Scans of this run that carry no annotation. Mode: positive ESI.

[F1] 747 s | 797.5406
msms:
- [125.000, 47]
- [146.987, 24]
- [158.082, 28]
- [184.076, 999]
- [185.080, 79]
- [225.223, 22]
- [274.072, 23]
- [299.258, 20]
- [523.472, 500]
- [524.474, 160]
- [525.474, 24]
- [655.564, 25]
- [737.483, 38]
- [742.502, 41]
- [743.481, 31]
- [794.612, 83]
- [795.560, 26]
- [795.608, 36]
- [797.543, 173]

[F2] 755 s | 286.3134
msms:
- [85.102, 91]
- [202.061, 98]
- [215.182, 47]
- [219.076, 52]
- [242.251, 61]
- [244.897, 54]
- [279.910, 66]
- [284.296, 83]
- [286.316, 999]

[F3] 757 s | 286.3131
msms:
- [85.102, 171]
- [113.058, 49]
- [184.108, 57]
- [214.184, 54]
- [243.887, 119]
- [261.895, 49]
- [281.901, 85]
- [286.312, 999]

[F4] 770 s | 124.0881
msms:
- [122.025, 18]
- [124.088, 999]

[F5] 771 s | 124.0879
msms:
- [106.064, 8]
- [124.088, 999]

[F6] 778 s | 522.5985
msms:
- [106.067, 24]
- [231.290, 14]
- [242.254, 25]
- [250.257, 26]
- [252.262, 15]
- [264.281, 15]
- [268.264, 21]
- [270.320, 17]
- [283.289, 22]
- [310.121, 13]
- [412.949, 14]
- [448.429, 19]
- [478.491, 16]
- [485.417, 21]
- [501.467, 15]
- [504.466, 24]
- [506.486, 74]
- [507.505, 21]
- [519.436, 80]
- [520.443, 56]
- [520.514, 19]
- [522.598, 999]

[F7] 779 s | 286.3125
msms:
- [138.055, 75]
- [172.087, 46]
- [240.279, 57]
- [241.895, 70]
- [286.313, 999]

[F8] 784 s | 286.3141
msms:
- [116.064, 84]
- [124.088, 172]
- [144.086, 138]
- [149.085, 74]
- [165.116, 91]
- [199.104, 74]
- [226.178, 37]
- [263.894, 61]
- [279.910, 168]
- [280.917, 77]
- [286.312, 999]

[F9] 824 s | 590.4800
msms:
- [163.152, 38]
- [171.036, 43]
- [253.277, 46]
- [264.271, 441]
- [265.265, 45]
- [282.285, 95]
- [287.237, 48]
- [291.271, 39]
- [541.513, 41]
- [570.123, 49]
- [570.523, 186]
- [571.495, 42]
- [571.529, 52]
- [572.608, 42]
- [573.560, 53]
- [587.458, 56]
- [587.512, 211]
- [587.552, 141]
- [588.502, 87]
- [588.546, 70]
- [588.585, 43]
- [590.474, 999]

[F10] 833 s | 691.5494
msms:
- [135.119, 36]
- [184.055, 40]
- [185.136, 52]
- [197.056, 36]
- [206.028, 51]
- [237.218, 43]
- [308.203, 33]
- [349.256, 52]
- [392.966, 33]
- [492.425, 38]
- [531.578, 36]
- [537.552, 45]
- [549.493, 121]
- [552.550, 33]
- [617.516, 36]
- [679.580, 47]
- [680.622, 31]
- [688.558, 96]
- [689.338, 33]
- [689.516, 148]
- [689.767, 38]
- [691.551, 999]

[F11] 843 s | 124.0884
msms:
- [123.092, 270]
- [124.039, 289]
- [124.088, 999]
- [124.367, 33]

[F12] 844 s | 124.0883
msms:
- [123.094, 89]
- [123.962, 97]
- [124.041, 283]
- [124.088, 999]

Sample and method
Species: Mus musculus
MS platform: maXis
Preparation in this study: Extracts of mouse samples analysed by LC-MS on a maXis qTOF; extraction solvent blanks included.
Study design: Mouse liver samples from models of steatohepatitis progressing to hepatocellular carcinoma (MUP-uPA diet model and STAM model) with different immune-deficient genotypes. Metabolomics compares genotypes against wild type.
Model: MUP-uPA
Genotype: Cd8a knockout
Study: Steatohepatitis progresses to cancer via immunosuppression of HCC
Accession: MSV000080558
